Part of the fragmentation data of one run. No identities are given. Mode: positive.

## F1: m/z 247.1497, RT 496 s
165.089 10
148.060 28
125.061 4
124.057 100
107.028 7

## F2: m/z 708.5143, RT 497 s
665.466 5
664.457 29
663.451 56
609.400 7
608.396 48
607.390 100
553.337 10
552.330 38
551.327 95
496.265 34
495.263 85
439.198 15
158.940 4

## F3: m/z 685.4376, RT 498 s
685.438 100

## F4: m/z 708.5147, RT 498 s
665.461 10
664.454 28
663.454 60
609.397 11
608.393 40
607.392 89
553.334 7
552.330 40
551.327 100
497.270 5
496.267 36
495.262 86
440.203 6
439.198 13

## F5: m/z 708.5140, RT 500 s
665.458 5
664.457 26
663.455 64
609.404 11
608.394 34
607.391 91
553.333 6
552.331 37
551.326 100
496.264 26
495.262 83
440.204 6
439.200 17

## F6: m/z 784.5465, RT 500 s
781.199 5
665.459 6
664.452 27
663.457 52
609.414 5
608.395 32
607.393 61
553.331 6
552.326 20
551.326 76
496.265 17
495.266 45
439.197 14
194.982 6
125.059 12
124.057 94
123.068 16
122.066 100
106.041 4
105.037 99
103.023 6

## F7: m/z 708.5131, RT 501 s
665.456 5
664.460 33
663.455 61
609.393 5
608.391 47
607.391 100
553.333 9
552.329 33
551.327 100
497.270 7
496.269 27
495.263 84
440.202 4
439.198 16

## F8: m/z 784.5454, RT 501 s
782.192 5
781.193 4
665.455 9
664.459 28
663.451 52
609.395 7
608.392 28
607.388 70
553.337 6
552.337 27
551.328 45
496.269 13
495.263 50
439.198 10
194.977 4
125.059 6
124.057 100
123.068 13
122.066 69
105.037 81
103.022 6

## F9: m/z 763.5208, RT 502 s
664.459 5
663.451 8
607.395 13
551.342 8
496.266 5
495.262 17
102.096 7
102.038 11
101.038 100

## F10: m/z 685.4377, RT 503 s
685.437 100

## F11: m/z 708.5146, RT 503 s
665.464 9
664.459 33
663.454 58
609.395 8
608.395 36
607.391 72
553.333 6
552.329 31
551.326 100
497.268 4
496.267 23
495.263 78
439.198 11

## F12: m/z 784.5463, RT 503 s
782.195 6
665.455 6
664.456 26
663.453 50
609.392 5
608.392 33
607.390 71
552.330 28
551.326 72
496.265 11
495.263 56
439.197 6
226.932 4
124.057 100
123.067 9
122.066 73
106.042 6
105.037 76

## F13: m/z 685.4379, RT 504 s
685.438 100

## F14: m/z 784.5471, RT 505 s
665.456 6
664.462 24
663.455 52
609.400 7
608.397 30
607.392 72
553.327 5
552.326 26
551.325 62
496.269 16
495.262 51
439.201 5
124.058 100
123.068 12
122.066 67
105.037 74

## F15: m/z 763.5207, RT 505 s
608.394 6
607.391 11
551.331 10
495.262 11
439.197 5
102.095 11
101.038 100

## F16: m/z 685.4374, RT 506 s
685.437 100

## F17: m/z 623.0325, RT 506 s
623.031 88
558.017 29
541.007 6
540.004 100
477.986 34
475.989 22
457.981 7
455.982 20
415.970 11
413.970 13
393.962 21
371.957 4
353.947 5
351.950 6
333.936 5
331.943 14
309.937 6
291.927 6
289.930 7
269.924 6

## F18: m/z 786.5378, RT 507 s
665.463 5
664.457 30
663.453 49
609.399 6
608.392 29
607.392 60
553.328 5
552.332 23
551.326 48
496.261 12
495.265 35
440.205 4
439.198 11
124.057 100
123.069 5
122.066 80
105.037 74

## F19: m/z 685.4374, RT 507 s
685.437 100

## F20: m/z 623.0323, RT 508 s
623.030 100
559.022 5
558.016 37
541.009 7
540.003 97
477.986 35
475.987 19
457.977 7
455.983 21
415.967 18
413.969 19
393.964 20
391.966 4
352.942 6
351.953 9
332.924 5
331.942 17
329.948 4
309.942 4
290.913 8
289.928 7
269.922 5

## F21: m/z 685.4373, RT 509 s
685.437 100

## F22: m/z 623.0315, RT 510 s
623.032 78
558.015 30
541.002 9
540.005 100
477.984 32
475.989 21
457.980 5
455.983 16
415.968 10
413.970 9
395.955 4
393.962 18
391.962 5
373.956 5
351.947 8
333.936 7
331.945 10
311.932 5
309.936 5
291.924 4
290.911 6
289.927 6

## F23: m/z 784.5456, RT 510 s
665.462 7
664.457 20
663.456 44
609.395 6
608.392 22
607.390 59
553.327 5
552.330 23
551.325 45
496.267 17
495.262 46
125.057 7
124.057 100
123.069 15
122.066 73
106.039 6
105.037 67

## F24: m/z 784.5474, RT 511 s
665.461 6
664.453 27
663.456 49
609.402 6
608.396 27
607.390 68
552.327 28
551.326 61
496.266 15
495.263 55
125.062 7
124.057 100
123.070 8
122.066 73
106.040 7
105.037 74
79.017 8

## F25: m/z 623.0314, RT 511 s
623.031 100
558.014 30
541.005 10
540.004 99
477.984 39
475.991 21
457.979 9
455.983 23
415.966 12
413.974 14
395.955 5
393.962 25
371.958 6
351.947 7
333.940 7
331.945 12
329.948 7
311.935 5
310.986 5
290.924 4
289.928 8
287.936 8

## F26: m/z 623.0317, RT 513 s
623.033 93
558.014 45
541.004 12
540.004 100
478.977 6
477.984 31
475.990 21
457.979 5
455.982 14
415.965 13
413.970 12
393.964 25
373.959 4
351.949 10
331.941 12
311.936 5
291.927 5
290.914 8
289.932 9
274.918 4
269.920 8

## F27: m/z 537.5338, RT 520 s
300.294 5
299.294 15
283.268 21
282.265 100
281.280 12

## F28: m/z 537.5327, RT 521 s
299.292 19
283.269 24
282.265 100
281.281 15
256.248 4
158.940 4

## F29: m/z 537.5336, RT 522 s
299.293 18
283.265 15
282.266 100
281.280 11
256.246 10
158.939 5
90.940 5

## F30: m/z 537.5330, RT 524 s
535.326 4
318.781 4
300.295 6
299.292 24
284.280 7
283.264 18
282.264 100
281.279 8
256.248 15
207.936 4
158.938 12
105.039 5
90.942 11

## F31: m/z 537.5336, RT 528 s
535.322 4
311.291 8
300.297 4
299.293 23
284.278 5
283.268 21
282.265 100
281.281 18
158.938 5

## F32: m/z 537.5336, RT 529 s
535.328 5
311.286 4
299.295 12
284.274 6
283.267 28
282.265 100
281.283 14
256.246 9
158.938 9
90.941 5

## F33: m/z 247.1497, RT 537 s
165.088 6
148.061 22
125.061 5
124.057 100
107.028 11
83.024 5

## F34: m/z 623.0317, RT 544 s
623.030 81
559.015 5
558.016 34
541.003 8
540.003 100
477.983 36
475.990 24
457.981 6
455.984 18
415.963 18
413.970 14
395.956 4
393.963 25
373.959 5
353.948 6
352.937 5
351.951 12
331.943 14
291.924 4
289.927 7
287.934 5
158.937 6

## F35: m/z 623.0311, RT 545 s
623.032 93
558.014 31
541.008 12
540.004 100
478.984 6
477.985 40
475.988 22
457.978 8
455.983 19
415.966 16
413.972 14
393.962 24
373.954 4
353.946 7
351.948 8
333.939 5
331.944 13
329.946 6
291.926 5
289.929 5
287.940 6
269.924 6

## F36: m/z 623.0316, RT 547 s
623.032 88
559.022 5
558.015 32
541.009 10
540.004 100
477.985 41
475.989 27
457.981 9
455.984 22
415.966 15
413.970 14
393.961 25
352.932 4
351.949 8
333.936 6
331.941 11
329.949 5
291.925 6
290.917 5
289.929 11
287.933 4
274.915 4

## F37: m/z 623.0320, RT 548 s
623.032 89
559.014 4
558.016 30
541.006 11
540.004 100
477.986 36
475.990 21
457.980 7
455.982 23
415.966 15
413.971 9
395.959 6
393.965 25
391.964 6
373.954 6
351.950 9
331.942 12
291.924 5
290.913 6
289.930 7
226.933 5
125.963 6

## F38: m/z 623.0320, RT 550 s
623.033 84
559.021 4
558.014 30
540.999 6
540.002 100
477.986 32
475.989 21
457.976 6
455.982 19
415.965 10
413.971 11
395.959 5
393.964 24
373.952 7
353.942 4
351.951 8
333.938 5
331.944 14
311.936 4
291.924 6
289.927 8

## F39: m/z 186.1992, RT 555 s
186.199 100
184.086 7
164.964 4
142.131 12
74.058 10

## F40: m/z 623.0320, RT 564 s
623.032 92
558.014 34
541.007 8
540.004 100
478.981 4
477.986 38
475.989 21
457.977 7
455.983 20
415.965 12
413.970 15
395.958 5
393.963 24
373.955 4
353.946 4
352.934 4
351.952 8
331.944 13
329.947 5
291.926 4
290.914 5
289.929 7

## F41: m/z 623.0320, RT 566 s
623.032 89
559.017 5
558.015 34
541.006 9
540.004 100
477.985 40
475.990 23
457.976 7
455.983 20
415.967 13
413.970 14
393.963 23
373.956 5
353.946 4
351.949 10
333.937 6
331.943 14
291.924 5
290.913 4
289.929 7
287.934 5
269.922 5

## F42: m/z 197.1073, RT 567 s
197.107 15
173.963 9
169.108 11
168.957 8
155.948 13
154.049 29
152.944 11
151.914 15
150.943 75
149.919 13
148.946 10
142.926 28
134.930 7
132.929 100
124.081 10
114.917 13
111.953 12
98.026 9
90.913 9
72.899 24
70.919 15
70.026 11

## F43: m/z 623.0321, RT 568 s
623.032 100
558.015 36
541.008 10
540.004 99
478.981 4
477.986 39
475.989 22
457.978 7
455.983 18
415.967 12
413.971 13
395.959 5
393.962 21
373.954 5
353.947 5
351.950 9
331.943 11
329.946 4
311.932 4
290.914 6
289.930 6
125.962 4

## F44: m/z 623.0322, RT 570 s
623.032 95
558.016 35
541.006 10
540.004 100
478.988 4
477.985 41
475.989 23
457.978 5
455.982 19
415.965 13
413.970 14
393.964 27
373.955 4
353.945 6
351.949 10
331.942 12
291.924 4
289.930 8
287.935 4
269.922 5

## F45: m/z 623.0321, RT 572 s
623.031 90
558.014 34
541.006 8
540.003 100
477.984 36
475.989 19
457.979 5
455.982 19
415.966 13
413.970 14
393.964 23
351.950 8
331.942 10
329.945 4
289.930 6

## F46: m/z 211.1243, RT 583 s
211.123 100
197.109 10
194.096 11
183.125 28
164.960 14
155.128 15
154.048 85
153.038 12
148.985 12
138.100 61
134.993 10
130.973 23
122.993 16
114.059 37
112.959 10
104.981 11
98.027 64
92.985 16
90.868 13
86.060 24
72.006 14
70.027 54

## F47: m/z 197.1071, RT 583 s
197.107 34
180.077 12
169.110 24
155.949 18
154.047 100
153.040 15
150.942 73
142.926 22
141.111 12
136.993 9
132.929 80
130.935 8
124.990 14
124.082 36
114.918 14
111.950 12
98.027 49
90.910 11
72.899 25
72.043 11
70.919 13
70.026 39

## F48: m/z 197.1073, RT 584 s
197.107 30
180.079 10
173.961 12
169.109 31
168.955 9
154.047 100
153.042 23
150.942 82
148.945 9
142.927 25
141.110 13
132.930 94
127.057 9
124.991 11
124.083 41
111.995 12
111.953 10
98.026 41
90.912 10
72.899 29
72.043 13
70.026 61

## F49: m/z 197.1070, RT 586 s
197.106 46
173.960 8
169.109 28
155.948 9
154.048 100
153.039 21
150.942 60
142.925 24
141.111 14
132.929 69
124.989 18
124.082 43
111.997 17
111.952 10
100.042 14
98.941 10
98.026 48
92.985 15
72.899 15
72.042 18
70.919 10
70.026 59

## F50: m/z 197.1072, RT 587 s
197.106 36
180.080 7
173.961 9
169.110 24
155.948 6
154.048 100
153.040 19
150.942 51
142.926 15
141.113 13
136.988 6
132.929 57
124.991 9
124.083 41
114.915 9
111.996 9
106.975 7
100.042 18
98.026 45
72.899 14
72.042 10
70.026 38

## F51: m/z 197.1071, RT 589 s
197.107 42
169.109 26
168.955 10
155.947 10
154.048 100
153.039 20
150.943 59
142.928 16
141.110 16
136.991 10
132.929 38
124.988 14
124.082 58
111.996 7
111.951 7
106.975 7
100.042 9
98.941 11
98.027 46
72.898 16
72.042 16
70.026 59

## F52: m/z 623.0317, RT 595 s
623.032 84
558.015 35
541.006 11
540.004 100
477.985 38
475.990 25
457.979 7
455.982 22
415.966 16
413.970 16
393.963 25
373.955 4
353.947 5
351.951 10
333.936 4
331.942 14
290.915 5
289.930 7
287.933 4
269.922 5

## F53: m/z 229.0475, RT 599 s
209.040 36
181.074 9
173.015 35
161.013 29
155.004 26
153.010 8
149.012 12
146.996 10
143.001 16
136.990 44
134.995 100
132.979 10
130.973 11
124.989 71
122.993 58
118.976 10
116.982 30
116.958 7
106.975 17
104.979 14
98.970 11
98.942 10

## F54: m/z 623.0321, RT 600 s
623.031 83
558.014 35
541.007 10
540.004 100
477.984 36
475.989 23
457.979 5
455.982 21
415.966 14
413.970 15
393.963 24
373.956 4
353.946 5
351.950 9
333.939 4
331.943 13
329.947 4
291.925 5
290.914 5
289.929 6
269.920 5
125.962 5

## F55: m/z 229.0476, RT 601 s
209.039 34
173.016 22
161.012 52
155.004 48
153.009 11
149.012 24
146.996 16
143.000 12
136.990 43
134.995 100
132.978 18
124.989 88
122.993 70
118.976 10
116.981 35
116.956 11
112.959 9
106.976 41
104.980 28
100.984 12
98.969 14
98.941 15

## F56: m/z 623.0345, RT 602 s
623.034 92
558.017 33
541.008 11
540.005 100
478.988 4
477.987 39
475.991 23
457.979 6
455.984 19
415.967 15
413.972 15
395.960 5
393.964 22
373.957 4
353.949 4
351.951 9
333.940 5
331.944 13
290.915 5
289.931 8
269.923 4
125.963 5

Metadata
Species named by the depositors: Skin microbe isolates
Acquired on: impact HD
Study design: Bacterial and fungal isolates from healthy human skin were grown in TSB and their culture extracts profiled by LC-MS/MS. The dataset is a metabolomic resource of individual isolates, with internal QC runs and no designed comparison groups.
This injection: material: culture extract of skin isolate; extract: SPE HLB, 100% MeOH elution; setting: human skin isolate; medium: TSB
Data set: Human Skin Microbiome Isolates
Tags: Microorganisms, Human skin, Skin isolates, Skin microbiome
